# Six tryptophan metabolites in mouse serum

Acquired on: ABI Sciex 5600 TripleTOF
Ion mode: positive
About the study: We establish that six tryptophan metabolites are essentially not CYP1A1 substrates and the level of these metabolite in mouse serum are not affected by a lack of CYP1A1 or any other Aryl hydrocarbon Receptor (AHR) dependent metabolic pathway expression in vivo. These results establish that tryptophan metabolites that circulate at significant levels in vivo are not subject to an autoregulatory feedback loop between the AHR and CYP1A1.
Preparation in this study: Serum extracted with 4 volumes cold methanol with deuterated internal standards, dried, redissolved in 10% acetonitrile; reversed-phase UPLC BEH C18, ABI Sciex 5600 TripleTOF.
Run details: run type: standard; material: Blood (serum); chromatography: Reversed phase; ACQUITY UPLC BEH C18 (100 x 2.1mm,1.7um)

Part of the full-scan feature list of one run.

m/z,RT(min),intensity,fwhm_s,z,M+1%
860.5021,15.25,6.2e2,14,-,-
860.5354,15.29,1.4e3,40,-,-
480.3327,15.29,1.2e3,33,-,-
804.0472,15.29,1.2e3,19,-,-
447.3812,15.29,1.1e3,17,-,-
357.3008,15.29,9.8e2,40,-,-
623.4077,15.29,7.7e2,36,-,-
905.5571,15.33,1.5e3,95,-,-
894.5471,15.33,1.3e3,24,-,-
866.5203,15.33,1.3e3,33,-,-
714.5074,15.33,1.3e3,43,-,-
805.0515,15.33,1.2e3,17,-,-
758.4687,15.33,1.1e3,12,-,-
505.3461,15.33,7.8e2,45,-,-
884.5300,15.37,1.5e3,48,-,-
810.5282,15.37,1.2e3,29,2,143
506.3600,15.37,1.0e3,90,-,-
502.3302,15.40,1.4e3,36,-,-
889.5739,15.40,1.3e3,26,-,-
746.4601,15.40,1.2e3,50,-,-
821.5453,15.40,1.2e3,33,-,-
665.4221,15.40,1.2e3,69,-,-
124.0866,15.40,1.1e3,173,-,-
496.3415,15.40,1.0e3,59,-,-
960.5439,15.40,6.1e2,17,-,-
908.4978,15.44,1.6e3,29,1,88
309.2284,15.44,1.4e3,33,-,-
810.5393,15.44,1.3e3,19,-,-
730.4665,15.44,1.2e3,29,-,-
348.2017,15.44,8.9e2,21,-,-
651.4394,15.44,6.4e2,14,-,-
351.2166,15.48,1.0e3,36,-,-
912.5565,15.48,9.7e2,33,-,-
948.5094,15.48,9.5e2,19,-,-
911.5381,15.52,7.5e2,17,-,-
896.6095,15.52,7.4e2,31,-,-
739.5364,15.56,1.5e3,12,-,-
399.2608,15.56,1.4e3,43,-,-
750.5476,15.56,1.4e3,24,-,-
721.5646,15.56,1.1e3,21,-,-
842.5216,15.56,9.4e2,24,-,-
916.5869,15.60,1.5e3,10,-,-
426.2481,15.60,1.4e3,17,-,-
653.4222,15.60,1.4e3,21,-,-
888.5100,15.60,1.1e3,19,-,-
388.2533,15.60,9.9e2,29,-,-
267.2700,15.60,7.6e2,19,-,-
897.5571,15.64,1.5e3,31,-,-
738.5458,15.64,1.5e3,55,-,-
60.0444,15.64,7.0e2,135,-,-
583.3540,15.68,1.4e3,14,-,-
859.6022,15.68,1.2e3,14,-,-
837.0356,15.68,9.9e2,29,-,-
184.9858,15.68,8.7e2,26,-,-
383.7881,15.68,7.2e2,14,-,-
795.5859,15.72,1.2e3,21,-,-
108.0811,15.72,5.9e2,31,-,-
122.9628,15.72,4.7e2,19,-,-
182.9621,15.76,1.1e3,138,-,-
851.5786,15.80,1.4e3,19,-,-
815.5446,15.80,1.4e3,12,-,-
836.6070,15.80,1.3e3,33,-,-
421.2528,15.80,1.2e3,24,-,-
786.5118,15.80,9.5e2,21,-,-
772.4736,15.84,1.4e3,19,-,-
415.7697,15.84,1.4e3,24,-,-
906.5660,15.88,1.4e3,12,-,-
802.5973,15.88,1.3e3,24,-,-
649.4218,15.88,9.3e2,29,-,-
476.3068,15.92,7.0e2,14,-,-
778.0552,15.96,1.2e3,12,-,-
84.9946,15.96,7.7e2,14,-,-
875.5820,16.00,1.6e3,38,-,-
865.5144,16.04,8.0e2,21,-,-
98.9610,16.08,1.3e3,62,-,-
775.0530,16.08,9.4e2,21,-,-
228.1951,16.08,8.5e2,48,-,-
842.5799,16.12,1.2e3,38,-,-
837.5362,16.16,1.6e3,14,-,-
742.5654,16.16,1.5e3,21,-,-
840.5775,16.16,1.3e3,17,-,-
819.0636,16.16,1.3e3,43,-,-
351.2143,16.20,1.5e3,17,-,-
815.0537,16.20,1.5e3,10,-,-
480.3381,16.20,1.4e3,24,-,-
721.5540,16.20,1.4e3,26,-,-
875.5458,16.24,1.2e3,24,-,-
126.9609,16.24,1.0e3,36,-,-
676.4177,16.28,1.3e3,14,-,-
890.5658,16.28,1.1e3,21,-,-
381.2478,16.32,1.4e3,24,-,-
891.5195,16.32,1.3e3,21,-,-
836.6047,16.32,1.2e3,12,-,-
309.1291,16.32,9.4e2,36,-,-
777.5433,16.32,8.8e2,17,-,-
857.5719,16.36,1.5e3,21,-,-
787.0247,16.36,1.5e3,19,-,-
386.1709,16.36,1.3e3,33,-,-
871.4898,16.36,1.3e3,19,-,-
820.5371,16.36,1.3e3,33,-,-
852.5199,16.36,6.9e2,26,-,-
819.5545,16.43,1.3e3,12,-,-
431.2610,16.43,1.3e3,21,-,-
897.5419,16.43,1.2e3,21,-,-
430.2470,16.43,1.1e3,24,-,-
846.6125,16.43,1.0e3,17,-,-
84.9940,16.43,7.6e2,24,-,-
388.1653,16.47,1.2e3,31,-,-
115.9632,16.51,6.3e2,21,-,-
424.7536,16.55,7.4e2,19,-,-
636.3841,16.63,1.1e3,55,-,-
398.3888,16.63,8.2e2,21,-,-
397.1856,16.67,1.4e3,14,-,-
381.3529,16.67,1.4e3,43,-,-
902.5058,16.67,1.4e3,19,-,-
184.9844,16.67,6.6e2,21,-,-
865.5651,16.71,1.3e3,17,-,-
690.4724,16.71,1.3e3,29,-,-
795.0638,16.71,1.2e3,14,-,-
651.4464,16.71,1.1e3,19,-,-
763.5834,16.75,1.1e3,17,-,-
778.0652,16.79,1.4e3,33,-,-
338.1691,16.79,1.3e3,17,-,-
643.2851,16.79,1.2e3,17,-,-
871.5477,16.79,9.6e2,40,-,-
853.6441,16.83,1.4e3,19,-,-
444.7589,16.83,1.2e3,24,-,-
60.0442,16.83,8.1e2,21,-,-
904.5562,16.91,1.5e3,21,-,-
293.2851,16.91,1.2e3,29,-,-
580.3599,16.91,1.0e3,17,-,-
802.5946,16.91,9.9e2,21,-,-
416.2766,16.95,6.5e2,29,-,-
864.5543,16.99,1.5e3,33,-,-
502.3222,16.99,1.4e3,14,-,-
421.3512,16.99,1.3e3,12,-,-
228.1950,16.99,8.3e2,17,-,-
409.7577,17.03,1.4e3,29,-,-
213.1111,17.03,1.3e3,33,-,-
184.0732,17.07,1.5e3,29,-,-
778.5276,17.11,1.5e3,26,-,-
623.5014,17.11,1.4e3,12,-,-
476.3090,17.15,1.1e3,36,-,-
319.1940,17.15,6.5e2,19,-,-
825.5329,17.19,1.0e3,12,-,-
315.1778,17.19,1.0e3,17,-,-
412.2748,17.23,1.1e3,21,-,-
116.0690,17.23,4.7e2,17,-,-
100.9580,17.27,5.5e2,31,-,-
353.1551,17.31,1.3e3,17,-,-
371.2569,17.31,1.3e3,19,-,-
182.9637,17.31,9.9e2,24,-,-
397.1809,17.34,1.5e3,21,-,-
690.4740,17.42,1.5e3,17,-,-
788.5107,17.42,1.0e3,29,-,-
108.0800,17.42,8.0e2,24,-,-
145.9538,17.42,7.1e2,24,-,-
78.9979,17.42,2.6e2,21,-,-
84.9937,17.46,1.0e3,36,-,-
313.9066,17.46,5.8e2,17,-,-
722.5112,17.50,1.4e3,33,-,-
400.7585,17.50,1.2e3,29,-,-
341.1651,17.54,1.1e3,17,-,-
815.0462,17.54,8.3e2,21,-,-
678.4276,17.58,7.6e2,19,-,-
124.0871,17.62,1.3e3,21,-,-
126.9668,17.62,5.8e2,19,-,-
126.9591,17.66,1.2e3,33,-,-
740.5624,17.66,1.2e3,14,-,-
228.1953,17.66,1.1e3,10,-,-
69.9942,17.66,7.0e2,17,-,-
756.2100,17.70,1.4e3,19,-,-
431.7486,17.74,1.4e3,26,-,-
781.6322,17.74,9.3e2,17,-,-
336.3271,17.74,8.0e2,29,-,-
496.3373,17.78,1.5e3,21,-,-
693.4565,17.78,1.4e3,19,-,-
757.6434,17.78,1.3e3,29,-,-
55.0109,17.78,3.8e2,14,-,-
84.9600,17.78,3.0e2,10,-,-
397.1859,17.82,1.3e3,21,-,-
863.5071,17.82,1.3e3,31,-,-
431.3821,17.82,1.1e3,14,-,-
892.5987,17.90,1.3e3,26,-,-
864.5221,17.90,8.6e2,17,-,-
213.1079,17.90,8.0e2,14,-,-
78.9980,17.90,5.8e2,10,-,-
184.9851,17.98,1.1e3,19,-,-
126.9634,17.98,8.2e2,12,-,-
85.9395,18.02,8.8e2,19,-,-
136.1151,18.06,5.1e2,33,-,-
319.1630,18.10,9.1e2,14,-,-
899.4914,18.14,1.5e3,10,-,-
420.7465,18.14,1.1e3,29,-,-
766.5857,18.18,1.5e3,19,-,-
331.2106,18.18,9.3e2,21,-,-
718.5743,18.22,1.2e3,12,-,-
432.7562,18.22,9.1e2,24,-,-
594.3723,18.22,8.0e2,21,-,-
99.9701,18.22,5.1e2,17,-,-
368.3380,18.26,1.1e3,26,-,-
340.1637,18.30,1.2e3,31,-,-
810.5478,18.30,1.0e3,19,-,-
740.5673,18.30,9.9e2,17,-,-
431.3793,18.30,8.3e2,12,-,-
875.5941,18.37,1.5e3,17,-,-
124.0870,18.37,1.2e3,45,-,-
309.1337,18.37,1.2e3,26,-,-
78.9999,18.37,4.2e2,17,-,-
502.3278,18.41,1.3e3,12,-,-
575.4931,18.45,7.0e2,21,-,-
791.0586,18.49,1.2e3,17,-,-
353.1597,18.49,1.0e3,7,-,-
184.9844,18.53,1.3e3,21,-,-
361.1635,18.53,1.1e3,40,-,-
108.0801,18.53,9.5e2,26,-,-
367.2721,18.57,7.0e2,24,-,-
85.9410,18.61,1.0e3,10,-,-
115.9632,18.61,6.3e2,17,-,-
98.0005,18.65,3.3e2,31,-,-
420.2512,18.69,1.3e3,14,-,-
100.9560,18.69,6.2e2,24,-,-
331.2089,18.77,1.4e3,12,-,-
341.1573,18.77,6.7e2,12,-,-
69.9939,18.77,5.5e2,10,-,-
126.9615,18.85,1.3e3,31,-,-
78.9988,18.85,4.9e2,14,-,-
412.2677,18.89,1.2e3,10,-,-
392.2304,18.93,1.3e3,10,-,-
381.3524,18.93,1.0e3,33,-,-
436.2532,18.93,9.1e2,26,-,-
84.9943,18.93,6.7e2,62,-,-
387.5547,18.93,6.5e2,43,-,-
388.1619,18.93,4.3e2,21,-,-
840.5796,18.97,1.5e3,24,-,-
795.5547,18.97,1.3e3,10,-,-
418.7468,18.97,1.2e3,40,-,-
98.9611,18.97,9.0e2,12,-,-
796.5798,19.01,1.5e3,21,-,-
801.5411,19.01,1.5e3,19,2,66
773.5369,19.01,1.4e3,24,-,-
838.5593,19.01,1.3e3,19,-,-
338.1751,19.01,9.0e2,29,-,-
319.1941,19.01,7.0e2,26,-,-
243.8824,19.01,6.1e2,17,-,-
423.7675,19.05,1.4e3,24,-,-
805.0511,19.05,1.3e3,17,-,-
445.3692,19.09,1.4e3,21,-,-
851.5850,19.09,1.2e3,14,-,-
400.2660,19.09,8.0e2,21,-,-
420.2525,19.09,6.6e2,19,-,-
773.5665,19.13,1.5e3,14,-,-
840.5160,19.13,1.5e3,31,-,-
383.3670,19.13,1.5e3,29,-,-
771.0669,19.13,1.4e3,10,-,-
882.4904,19.13,1.3e3,12,-,-
419.2556,19.13,1.1e3,12,-,-
285.1292,19.13,1.0e3,14,-,-
441.2111,19.13,8.3e2,19,-,-
217.1046,19.13,7.0e2,17,-,-
422.2433,19.13,4.1e2,17,-,-
504.3476,19.17,1.3e3,29,-,-
184.9853,19.17,6.8e2,24,-,-
463.7428,19.17,2.8e2,17,-,-
787.6037,19.21,1.5e3,21,-,-
479.3339,19.21,1.4e3,10,-,-
751.5492,19.21,1.3e3,19,-,-
309.1321,19.21,1.0e3,12,-,-
335.1243,19.21,8.3e2,14,-,-
405.7504,19.21,8.1e2,12,-,-
329.1928,19.21,6.2e2,12,-,-
595.2542,19.25,1.1e3,17,-,-
575.5051,19.25,8.2e2,17,-,-
250.1784,19.25,4.6e2,17,-,-
393.2950,19.25,4.4e2,14,-,-
414.7602,19.25,4.3e2,14,-,-
415.2502,19.29,8.3e2,10,-,-
941.3937,19.29,7.8e2,19,-,-
899.4953,19.29,7.4e2,12,-,-
875.5002,19.29,6.7e2,12,-,-
650.4409,19.29,6.2e2,17,-,-
401.2154,19.29,4.8e2,12,-,-
293.1973,19.29,2.7e2,12,-,-
475.2906,19.32,2.9e2,21,-,-
241.1039,19.32,2.8e2,19,-,-
487.2863,19.32,2.5e2,14,-,-
61.0394,19.32,1.8e2,21,-,-
427.2487,19.32,1.8e2,10,-,-
144.9822,19.36,3.1e2,24,-,-
409.2821,19.36,2.7e2,12,-,-
313.9051,19.36,2.5e2,19,-,-
211.0945,19.36,1.5e2,12,-,-
227.0875,19.40,2.1e2,12,-,-
367.3365,19.44,1.1e3,12,-,-
385.3456,19.44,5.1e2,17,-,-
368.3405,19.44,4.6e2,17,-,-
314.8247,19.48,2.5e2,19,-,-
341.8085,19.48,2.1e2,26,-,-
237.8645,19.48,1.4e2,12,-,-
213.8886,19.52,1.1e3,17,-,-
239.8887,19.52,6.3e2,17,-,-
212.8815,19.52,5.5e2,14,-,-
348.7838,19.52,5.2e2,17,-,-
254.9139,19.52,2.7e2,12,-,-
129.9342,19.52,2.6e2,14,-,-
90.9028,19.52,2.3e2,12,-,-
184.8844,19.52,1.9e2,14,-,-
150.9301,19.52,1.8e2,14,-,-
358.8115,19.56,1.2e3,14,-,-
370.8357,19.56,6.4e2,21,-,-
274.8582,19.56,4.6e2,17,-,-
479.7135,19.56,4.1e2,17,-,-
282.9104,19.56,4.1e2,14,-,-
377.7862,19.56,3.7e2,24,-,-
330.8170,19.56,3.4e2,12,-,-
313.8129,19.56,3.2e2,29,-,-
292.8679,19.56,3.0e2,24,-,-
349.7872,19.56,2.5e2,21,-,-
432.7185,19.56,2.4e2,10,-,-
368.8398,19.56,1.8e2,19,-,-
951.4293,19.56,1.7e2,12,-,-
172.9768,19.60,7.8e2,26,-,-
126.9682,19.60,7.4e2,24,-,-
434.7138,19.60,5.7e2,19,-,-
270.8876,19.60,5.3e2,17,-,-
420.7869,19.60,5.2e2,17,-,-
387.8158,19.60,5.1e2,12,-,-
359.8170,19.60,4.9e2,17,-,-
399.7627,19.60,3.5e2,19,-,-
371.8391,19.60,3.5e2,12,-,-
508.7127,19.60,3.4e2,21,-,-
372.7604,19.60,3.2e2,12,-,-
356.8158,19.60,3.0e2,10,-,-
343.1715,19.60,2.7e2,17,-,-
280.8669,19.60,2.4e2,14,-,-
272.8845,19.60,1.8e2,14,-,-
513.8189,19.64,1.1e3,17,-,-
353.7614,19.64,6.4e2,19,-,-
76.4861,19.64,4.4e2,29,-,-
419.7784,19.64,4.0e2,10,-,-
255.8337,19.64,3.9e2,17,-,-
511.8189,19.64,3.3e2,12,-,-
415.7540,19.64,3.2e2,31,-,-
391.7848,19.64,3.0e2,19,-,-
276.3245,19.64,3.0e2,17,-,-
630.6241,19.64,2.8e2,14,-,-
238.3722,19.64,2.6e2,17,-,-
238.8308,19.64,2.3e2,19,-,-
247.8921,19.64,2.2e2,24,-,-
480.7171,19.68,1.1e3,17,-,-
90.4893,19.68,7.7e2,26,-,-
95.9525,19.68,6.0e2,24,-,-
104.9578,19.68,5.4e2,29,-,-
357.2853,19.68,5.1e2,21,-,-
598.6524,19.68,4.6e2,17,-,-
378.7970,19.68,4.3e2,14,-,-
569.6506,19.68,3.9e2,17,-,-
275.8644,19.68,3.6e2,19,-,-
382.7886,19.68,3.5e2,17,-,-
455.7777,19.68,3.2e2,17,-,-
214.8915,19.68,3.0e2,21,-,-
384.7611,19.68,2.8e2,19,-,-
282.8395,19.68,2.8e2,24,-,-
97.0000,19.68,1.7e2,14,-,-
285.8943,19.72,4.7e2,17,-,-
301.8924,19.72,3.8e2,24,-,-
492.7418,19.76,7.0e2,19,-,-
525.7151,19.76,5.7e2,19,-,-
277.8882,19.76,3.7e2,19,-,-
335.7929,19.76,3.1e2,17,-,-
632.6207,19.76,2.8e2,14,-,-
82.9387,19.76,2.0e2,21,-,-
